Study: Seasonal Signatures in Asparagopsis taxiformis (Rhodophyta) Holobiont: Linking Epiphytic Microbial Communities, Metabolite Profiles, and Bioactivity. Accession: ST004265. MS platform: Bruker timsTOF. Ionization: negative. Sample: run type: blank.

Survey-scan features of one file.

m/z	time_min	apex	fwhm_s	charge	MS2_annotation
394.8512	4.81	4.8e3	130	-
144.9756	4.93	8.1e3	115	-
344.8781	5.01	2.0e3	90	-
347.8870	5.05	1.7e3	36	-
144.9649	5.12	1.8e3	71	-
327.1811	5.15	2.5e3	4	-
299.0447	5.17	3.8e3	23	-
407.0166	5.28	3.2e3	25	-
301.0522	5.29	5.5e3	25	-
321.0811	5.29	2.2e3	25	-
239.0779	5.31	4.3e4	29	1
261.0599	5.31	9.2e3	27	1
512.9813	5.31	2.5e3	25	-
221.0673	5.33	8.1e3	29	1
472.9880	5.33	2.4e3	23	-
447.0090	5.33	2.0e3	18	-
343.0628	5.35	2.2e3	26	-
341.0450	5.35	2.0e3	25	-
339.0037	5.35	1.9e3	19	-
416.8998	5.35	1.7e3	46	-
418.1999	5.47	1.7e5	10	1
440.1821	5.47	1.2e4	9	1
480.1748	5.49	4.4e3	7	-
712.3833	5.49	3.5e3	6	-
393.1014	5.49	2.6e3	6	-
454.1767	5.49	2.2e3	6	-
293.1763	5.52	1.9e5	11	1	C17H25O4-
236.1056	5.52	5.7e4	10	1
221.1546	5.52	3.4e4	10	1
315.1582	5.52	1.3e4	11	1
355.1506	5.52	6.4e3	10	-
461.1148	5.52	5.1e3	11	-
377.1581	5.52	4.0e3	12	-
421.1219	5.52	3.6e3	10	-
527.0859	5.52	3.5e3	11	-
567.0793	5.52	3.0e3	11	-
375.1791	5.52	2.8e3	9	-
633.0506	5.52	2.7e3	10	-
397.1607	5.52	2.2e3	10	-
364.0523	5.52	2.0e3	7	-
545.0970	5.52	1.7e3	9	-
157.1235	5.54	1.9e4	8	1
220.1472	5.54	1.6e4	13	-
309.1712	5.58	5.4e3	14	-
500.8160	5.63	2.5e3	86	-
397.8603	5.69	2.3e3	64	-
311.8929	5.70	2.4e3	74	-
434.8507	5.72	3.3e3	116	-
450.8398	5.72	2.3e3	68	-
364.8751	5.75	2.5e3	44	-
344.8783	5.77	2.8e3	43	-
310.9354	5.79	2.2e3	246	-
144.9756	5.81	1.0e4	103	-
100.9858	5.81	8.6e3	114	-
291.8963	5.82	2.4e3	43	-
161.1004	5.82	2.1e3	29	-
194.9060	5.84	8.0e3	424	-
306.8977	5.87	1.9e3	57	-
375.8701	5.87	1.8e3	55	-
465.1740	5.89	3.1e3	7	-
408.8559	5.91	2.0e3	87	-
347.8869	5.93	3.6e3	98	-
400.8684	5.94	1.9e4	115	-
262.9079	5.96	1.8e3	36	-
417.8589	5.98	2.8e3	86	-
384.8765	6.01	1.8e3	64	-
237.0989	6.01	1.7e3	28	-
171.1393	6.06	5.9e3	8	-
140.9783	6.08	5.1e3	202	-
425.8461	6.10	1.7e3	59	-
310.8781	6.11	4.3e3	131	-
456.8350	6.11	3.1e3	118	-
458.8280	6.11	2.3e3	145	-
209.1549	6.13	8.0e3	9	-
367.8832	6.15	3.3e3	85	-
308.1871	6.15	2.2e3	9	-
204.9709	6.17	2.2e3	193	-
562.8003	6.17	1.7e3	88	-
277.1811	6.18	2.6e3	6	-
206.1552	6.26	8.2e3	8	-
612.7972	6.26	3.4e3	117	-
546.8252	6.28	3.2e3	101	-
235.1218	6.30	6.6e4	7	1
221.1549	6.30	4.3e4	7	1
292.1922	6.30	3.4e4	7	1	C17H26NO3-
352.2134	6.30	6.5e3	7	-
328.1691	6.30	4.7e3	8	-
207.1390	6.30	3.6e3	7	-
220.1472	6.30	3.4e3	11	-
314.1738	6.30	2.9e3	6	-
253.1449	6.30	2.5e3	5	-
440.8607	6.32	8.1e3	118	-
246.9428	6.32	2.4e3	156	-
206.9502	6.34	1.5e4	225	-
312.9146	6.34	1.0e4	146	-
416.8996	6.36	2.2e3	117	-
166.9576	6.36	2.1e3	219	-
223.0287	6.38	3.3e3	5	-
290.1773	6.38	2.1e3	4	-
506.8327	6.39	5.4e3	113	-
540.8159	6.39	1.8e3	96	-
122.9677	6.41	1.1e4	186	-
308.1873	6.41	1.7e3	10	-
294.9042	6.43	1.5e4	144	-
188.9395	6.44	3.0e4	221	-
334.8967	6.44	2.2e4	136	-
522.8063	6.44	2.0e3	112	-
228.9321	6.46	2.0e4	211	-
270.9428	6.46	2.7e3	136	-
195.9063	6.46	1.7e3	20	-
416.8422	6.48	4.6e3	122	-
244.9062	6.48	3.7e3	201	-
212.0754	6.50	1.7e3	4	-
401.8704	6.52	1.8e3	104	-
277.1847	6.53	3.9e4	11	1
350.8707	6.53	5.2e3	126	-
317.1773	6.53	1.9e3	9	-
423.1410	6.53	1.8e3	9	-
244.8752	6.57	2.4e3	130	-
271.2285	6.57	2.1e3	8	-
184.9681	6.59	2.1e3	163	-
204.9135	6.61	4.5e3	194	-
544.9670	6.64	1.2e4	6	-
480.9709	6.66	4.0e3	7	-
297.1534	6.68	9.7e3	10	1
265.1482	6.72	2.2e4	6	1
376.9070	6.75	2.8e3	130	-
291.2001	6.77	3.2e4	11	1
331.1925	6.79	1.8e3	5	-
162.9602	6.83	5.1e3	191	-
395.2439	6.83	3.8e3	6	-
473.2826	6.85	2.5e3	7	-
594.9629	6.88	7.2e3	6	-
311.1688	6.94	3.2e4	9	1
384.8761	6.94	1.7e3	13	-
309.1744	6.99	9.4e3	7	-
305.2159	7.03	2.1e4	10	1
274.1815	7.03	2.0e4	8	1
199.1706	7.03	9.1e3	7	-
359.2625	7.10	1.9e3	21	-
353.2005	7.12	7.1e3	6	-
471.1410	7.18	1.9e3	9	-
325.1847	7.19	4.5e4	11	1
397.2267	7.19	4.0e3	4	-
235.1343	7.23	3.2e3	4	-
437.3279	7.23	1.8e3	7	-
293.1786	7.25	1.9e4	7	1
227.2019	7.27	1.2e4	9	1
319.2315	7.29	5.1e3	8	-
497.1714	7.37	5.6e3	5	1
299.2597	7.37	2.0e3	12	-
485.2825	7.39	4.9e3	5	-
225.1862	7.41	5.6e3	7	-
485.1568	7.43	3.0e3	8	-
591.1220	7.43	1.7e3	7	-
339.2004	7.45	7.0e4	9	1
379.1924	7.45	3.3e3	9	-
435.3121	7.47	3.2e3	8	-
653.3016	7.48	9.7e3	5	1
213.1863	7.52	4.4e3	12	-
449.3275	7.52	4.2e3	8	-
371.3169	7.52	2.5e3	5	-
337.2061	7.54	1.2e4	5	1
451.3424	7.56	1.8e3	5	-
369.3014	7.59	3.2e3	11	-
392.8559	7.61	2.7e3	145	-
352.8632	7.64	4.1e3	147	-
381.2320	7.66	8.3e3	5	-
473.2828	7.68	3.6e4	6	1
371.3164	7.70	4.0e3	7	-
297.2437	7.73	2.1e3	29	-
425.2579	7.75	5.7e3	5	-
321.2109	7.79	9.0e3	6	-
469.2845	7.80	4.1e3	5	-
299.2594	7.82	2.0e3	4	-
263.1651	7.84	4.7e3	6	-
118.9518	7.86	3.7e3	111	-
313.2755	7.86	2.5e3	6	-
253.2176	7.88	2.1e4	8	1
239.2019	7.88	1.2e4	7	1
233.1548	7.90	3.9e3	7	-
641.1759	7.95	1.8e3	44	-
248.8954	7.95	1.8e3	81	-
205.1598	7.97	3.9e4	8	1
429.2135	7.97	2.0e3	79	-
227.2018	7.99	1.4e5	7	1
241.2175	8.07	1.9e4	8	1
286.8910	8.07	3.5e3	114	-
575.2043	8.09	2.0e3	62	-
246.8984	8.11	4.3e3	117	-
250.1447	8.13	3.5e3	5	-
156.9548	8.13	1.9e3	71	-
327.2906	8.16	2.0e3	8	-
354.3092	8.20	2.1e3	8	-
295.2644	8.22	5.4e3	12	-
535.2119	8.25	3.4e3	54	-
443.1415	8.25	3.1e3	41	-
430.2494	8.25	2.9e3	80	-
180.9263	8.27	2.6e3	104	-
511.2516	8.27	2.0e3	82	-
